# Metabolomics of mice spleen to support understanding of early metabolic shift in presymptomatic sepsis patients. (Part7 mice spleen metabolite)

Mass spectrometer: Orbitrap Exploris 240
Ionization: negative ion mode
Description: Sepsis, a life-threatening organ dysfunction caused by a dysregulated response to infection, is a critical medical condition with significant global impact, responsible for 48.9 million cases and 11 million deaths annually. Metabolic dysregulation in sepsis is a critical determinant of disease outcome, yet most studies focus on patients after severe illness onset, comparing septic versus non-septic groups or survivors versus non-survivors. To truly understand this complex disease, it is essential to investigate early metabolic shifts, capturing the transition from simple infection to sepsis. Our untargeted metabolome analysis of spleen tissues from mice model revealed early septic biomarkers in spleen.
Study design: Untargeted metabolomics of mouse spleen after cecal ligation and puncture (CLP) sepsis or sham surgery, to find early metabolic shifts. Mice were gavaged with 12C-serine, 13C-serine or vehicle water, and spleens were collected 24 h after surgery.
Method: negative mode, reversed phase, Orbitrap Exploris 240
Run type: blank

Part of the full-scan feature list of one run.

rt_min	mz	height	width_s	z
14.58	292.883	3.3e4	26	-
14.58	123.911	3.2e4	11	-
14.58	344.864	3.1e4	17	-
14.58	128.871	3.0e4	18	-
14.59	127.942	5.3e4	5	-
14.59	171.947	4.0e4	6	-
14.59	397.139	3.6e4	5	-
14.59	174.952	3.0e4	6	-
14.59	131.935	3.0e4	4	-
14.60	468.816	4.3e4	13	-
14.60	321.872	2.8e4	5	-
14.60	125.870	2.7e4	3	-
14.61	263.866	4.2e4	16	-
14.61	290.890	4.0e4	9	-
14.61	214.926	3.5e4	8	-
14.61	181.907	3.1e4	4	-
14.61	328.891	2.8e4	8	-
14.63	318.798	3.9e4	7	-
14.63	556.720	3.7e4	8	-
14.63	657.717	3.4e4	13	-
14.63	214.880	3.3e4	5	-
14.63	343.893	3.1e4	7	-
14.63	141.936	3.0e4	9	-
14.63	231.871	2.7e4	5	-
14.64	305.870	4.2e4	69	-
14.64	678.796	3.7e4	13	-
14.64	432.182	3.4e4	9	-
14.64	793.690	3.2e4	3	-
14.64	251.915	3.1e4	5	-
14.64	450.842	2.8e4	11	-
14.64	644.849	2.5e4	5	-
14.64	673.705	2.2e4	6	-
14.65	522.776	3.3e4	21	-
14.65	191.946	3.1e4	3	-
14.65	517.779	2.7e4	7	-
14.65	433.872	2.6e4	5	-
14.66	624.753	3.6e4	13	-
14.66	100.953	2.9e4	5	-
14.66	117.000	2.5e4	7	-
14.67	579.815	3.5e4	4	-
14.67	669.749	3.3e4	5	-
14.68	251.938	4.8e4	26	-
14.69	147.947	4.1e4	10	-
14.69	437.814	3.0e4	9	-
14.69	147.942	2.9e4	9	-
14.70	219.845	4.6e4	13	-
14.70	320.833	3.5e4	25	-
14.70	550.799	3.3e4	16	-
14.70	276.896	2.9e4	13	-
14.70	209.928	2.9e4	11	-
14.70	193.997	2.9e4	5	-
14.71	102.933	8.0e4	5	-
14.71	594.838	3.4e4	13	-
14.72	455.787	3.9e4	22	-
14.72	464.803	3.5e4	11	-
14.72	220.945	3.2e4	8	-
14.72	138.899	2.9e4	9	-
14.72	172.831	2.7e4	5	-
14.72	321.889	2.6e4	8	-
14.73	101.981	3.6e4	26	-
14.73	230.905	3.6e4	10	-
14.73	538.801	2.5e4	10	-
14.75	754.740	4.3e4	13	-
14.75	199.887	3.5e4	21	-
14.75	266.897	2.8e4	7	-
14.75	199.851	2.8e4	6	-
14.75	388.890	2.5e4	13	-
14.76	304.915	4.3e4	5	-
14.76	134.875	4.0e4	31	-
14.76	165.894	3.5e4	7	-
14.76	306.924	2.6e4	5	-
14.76	260.981	2.5e4	9	-
14.76	236.920	2.4e4	3	-
14.77	456.131	3.8e4	4	-
14.77	171.947	3.5e4	11	-
14.77	195.855	3.5e4	19	-
14.77	181.908	3.0e4	11	-
14.77	141.936	2.5e4	3	-
14.77	343.893	2.4e4	3	-
14.78	598.854	3.8e4	19	-
14.78	142.929	3.6e4	5	-
14.78	285.853	3.3e4	19	-
14.78	202.929	3.3e4	10	-
14.78	86.947	3.1e4	8	-
14.78	262.888	3.1e4	13	-
14.79	130.984	3.3e4	9	-
14.79	258.890	2.7e4	3	-
14.80	244.884	3.8e4	18	-
14.80	152.978	3.0e4	9	-
14.80	306.860	2.9e4	8	-
14.80	134.988	2.8e4	7	-
14.81	102.934	7.3e4	5	-
14.81	793.691	3.8e4	9	-
14.81	318.798	3.6e4	7	-
14.81	474.781	3.3e4	5	-
14.82	679.705	2.8e4	5	-
14.82	199.894	2.8e4	5	-
14.82	413.195	2.7e4	4	-
14.83	535.807	3.6e4	13	-
14.83	178.904	2.6e4	3	-
14.83	257.906	2.5e4	12	-
14.85	304.915	4.3e4	5	-
14.85	187.873	3.9e4	8	-
14.85	186.113	3.7e4	6	-
14.85	191.946	3.5e4	14	-
14.85	174.952	3.0e4	11	-
14.85	128.871	2.5e4	7	-
14.86	672.780	4.0e4	13	-
14.86	384.874	3.9e4	6	-
14.86	710.723	3.1e4	6	-
14.86	330.899	2.7e4	3	-
14.86	96.960	2.5e4	5	-
14.87	100.953	3.9e4	10	-
14.87	497.813	2.7e4	5	-
14.88	460.213	3.2e4	8	-
14.89	324.908	2.9e4	12	-
14.90	147.935	4.6e4	35	-
14.90	141.936	3.5e4	5	-
14.90	75.009	3.3e4	6	-
14.90	117.000	3.2e4	4	-
14.91	237.959	2.7e4	7	-
14.92	178.904	3.2e4	3	-
14.92	343.893	2.9e4	6	-
14.92	195.855	2.8e4	4	-
14.93	489.826	4.6e4	9	-
14.93	398.887	2.8e4	12	-
14.93	468.816	2.8e4	6	-
14.93	222.841	2.3e4	5	-
14.94	617.767	3.3e4	3	-
